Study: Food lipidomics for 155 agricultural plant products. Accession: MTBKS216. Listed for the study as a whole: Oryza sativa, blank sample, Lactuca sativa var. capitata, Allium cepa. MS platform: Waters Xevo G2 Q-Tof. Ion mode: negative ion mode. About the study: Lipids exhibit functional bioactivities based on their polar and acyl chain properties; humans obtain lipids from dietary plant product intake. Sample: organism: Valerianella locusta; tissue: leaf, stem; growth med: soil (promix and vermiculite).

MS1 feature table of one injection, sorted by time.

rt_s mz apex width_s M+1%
498 324.711 3.5e2 1 -
498 200.859 3.4e2 3 -
498 142.878 2.2e2 2 -
498 672.461 4.4e2 2 -
498 939.525 2.5e2 4 -
498 594.629 2.2e2 2 -
499 951.512 2.3e2 2 -
499 593.625 4.4e2 3 -
499 124.054 2.0e2 2 -
499 195.812 7.2e2 5 -
499 322.714 3.3e2 5 -
499 221.849 2.9e2 2 -
499 939.545 2.7e2 4 -
500 605.619 2.0e2 2 -
500 937.540 6.9e2 2 -
500 1109.900 4.3e2 3 43
500 106.039 4.0e2 2 -
500 157.934 2.1e2 2 -
500 123.055 5.0e2 2 -
500 669.459 3.9e2 2 -
500 485.282 2.1e2 2 -
501 637.608 2.6e2 1 -
501 673.495 2.0e2 2 -
501 202.939 1.8e2 3 -
501 938.537 3.6e2 4 -
501 148.049 2.4e2 2 -
501 693.444 2.8e2 3 -
501 696.460 2.0e2 2 -
502 672.473 5.2e2 4 58
502 670.467 3.4e2 2 -
502 793.435 2.9e2 1 -
502 1109.888 1.9e2 3 -
502 174.958 2.1e2 1 -
502 124.050 1.9e2 2 -
502 187.939 1.9e2 3 -
502 152.047 2.9e2 2 -
502 245.950 1.9e2 2 -
503 134.036 2.5e2 4 -
503 693.454 3.1e2 2 -
503 101.933 1.9e2 2 -
503 197.807 8.5e2 6 -
503 322.716 3.4e2 2 -
503 159.978 3.1e2 1 -
503 120.056 2.2e2 5 -
503 146.880 2.5e2 2 -
503 226.897 2.2e2 2 -
504 195.810 5.9e2 10 -
504 937.527 3.3e2 4 -
504 432.622 3.0e2 2 -
504 134.897 2.8e2 1 -
504 324.718 2.7e2 3 -
504 162.891 2.1e2 3 -
504 115.920 2.2e2 2 -
504 693.462 3.1e2 2 -
504 605.615 2.8e2 2 -
504 130.042 2.6e2 2 -
505 221.846 4.5e2 1 -
505 144.884 3.9e2 2 -
505 1108.906 3.5e2 4 -
505 937.549 4.3e2 6 -
505 670.458 3.6e2 3 -
505 101.931 3.7e2 1 -
505 219.847 6.0e2 6 -
506 136.051 2.1e2 2 -
506 324.963 2.9e2 1 -
506 951.519 2.3e2 2 -
506 157.932 2.2e2 2 -
506 159.976 4.0e2 1 -
506 127.049 2.4e2 2 -
507 669.450 5.9e2 6 -
507 144.882 3.9e2 4 -
507 673.492 1.8e2 3 -
507 696.468 3.8e2 2 -
507 937.537 2.9e2 2 -
508 938.542 4.2e2 1 -
508 142.884 3.3e2 2 -
508 673.476 2.8e2 3 -
508 694.446 2.6e2 3 -
508 691.443 2.5e2 1 -
508 1418.017 2.5e2 3 -
508 485.279 1.8e2 2 -
508 197.808 5.6e2 3 -
508 695.462 6.8e2 7 -
508 221.842 4.0e2 2 -
508 127.052 3.2e2 4 -
509 670.452 3.4e2 2 -
509 952.517 3.2e2 1 -
509 110.032 2.6e2 2 -
509 485.293 3.2e2 2 -
509 953.507 2.8e2 3 -
510 673.489 8.1e2 2 -
510 322.714 4.0e2 4 -
510 116.931 2.9e2 2 -
510 157.931 3.0e2 2 -
510 123.055 4.2e2 3 -
511 592.621 3.2e2 4 -
511 320.721 2.9e2 2 -
511 1052.807 2.6e2 2 -
511 221.844 5.7e2 6 -
511 144.884 5.3e2 2 -
511 691.436 3.2e2 2 -
511 1052.786 2.7e2 1 -
511 758.467 1.8e2 2 -
512 142.882 3.3e2 4 -
512 226.899 2.1e2 2 -
512 672.474 6.0e2 4 -
512 937.531 4.0e2 2 -
512 1374.981 3.7e2 3 -
512 261.890 2.0e2 3 -
513 694.468 2.8e2 3 -
513 324.713 1.9e2 6 -
513 816.680 5.0e2 3 -
513 951.524 2.3e2 3 -
513 219.845 5.0e2 2 -
513 124.053 3.4e2 3 -
514 320.726 3.1e2 3 -
514 1419.033 1.8e2 4 -
514 197.807 5.5e2 2 -
514 1373.980 3.1e2 1 -
514 696.472 3.2e2 6 -
515 981.803 6.3e2 4 -
515 670.452 3.0e2 3 -
515 195.814 5.7e2 3 -
515 125.034 3.7e2 1 -
515 127.053 2.6e2 2 -
515 194.081 2.0e2 2 -
515 139.006 2.6e2 3 -
515 226.894 2.3e2 2 -
515 669.453 5.6e2 3 -
515 691.441 3.7e2 1 -
515 286.758 2.5e2 2 -
515 136.051 2.0e2 1 -
516 998.813 8.7e2 1 -
516 159.980 3.3e2 1 -
516 226.904 2.5e2 2 -
516 699.494 2.4e2 3 -
516 1375.975 2.2e2 2 -
516 123.054 4.8e2 2 -
516 219.847 4.5e2 3 -
516 981.818 4.5e2 2 -
516 199.804 3.1e2 3 -
517 938.550 3.6e2 3 -
517 101.935 3.8e2 2 -
517 320.714 2.8e2 1 -
518 130.040 2.3e2 4 -
518 261.896 2.1e2 2 -
518 106.040 2.3e2 3 -
518 187.947 2.1e2 3 -
518 167.878 2.1e2 2 -
518 485.285 2.1e2 5 -
518 219.843 6.1e2 5 -
518 137.037 3.4e2 3 -
519 197.809 6.0e2 6 -
519 110.039 2.4e2 2 -
519 800.546 2.0e2 2 -
519 669.449 6.8e2 5 33
519 195.810 4.1e2 4 -
519 938.536 4.1e2 5 -
519 187.942 2.4e2 2 -
519 139.049 2.1e2 2 -
519 142.881 4.6e2 2 -
520 195.815 6.3e2 1 -
520 324.714 2.0e2 2 -
520 693.440 4.1e2 2 -
520 201.960 2.1e2 2 -
521 771.399 1.9e2 1 -
521 695.466 7.7e2 7 -
521 669.464 4.3e2 3 -
521 693.457 3.0e2 4 -
521 101.932 2.8e2 2 -
521 142.885 4.7e2 1 -
521 257.817 2.3e2 1 -
521 729.411 1.8e2 3 -
522 605.629 2.7e2 6 -
522 136.051 2.4e2 1 -
522 937.532 6.5e2 8 -
522 199.807 3.6e2 6 -
522 696.469 3.5e2 3 -
522 106.044 4.4e2 3 -
522 224.901 2.0e2 2 -
523 120.057 2.8e2 2 -
523 320.715 2.6e2 2 -
523 672.472 4.3e2 3 -
523 219.848 7.3e2 2 -
523 318.722 4.1e2 3 -
524 951.511 7.4e2 2 30
524 322.712 3.2e2 4 -
524 102.934 2.0e2 2 -
524 195.813 5.2e2 3 -
524 136.055 2.2e2 3 -
524 696.481 3.9e2 2 -
524 802.560 2.2e2 3 -
524 144.927 2.1e2 2 -
525 197.807 6.1e2 2 -
525 144.883 5.2e2 4 -
525 485.279 2.6e2 2 -
525 157.931 2.3e2 3 -
525 148.053 2.6e2 2 -
525 669.450 6.8e2 3 32
525 324.717 2.7e2 2 -
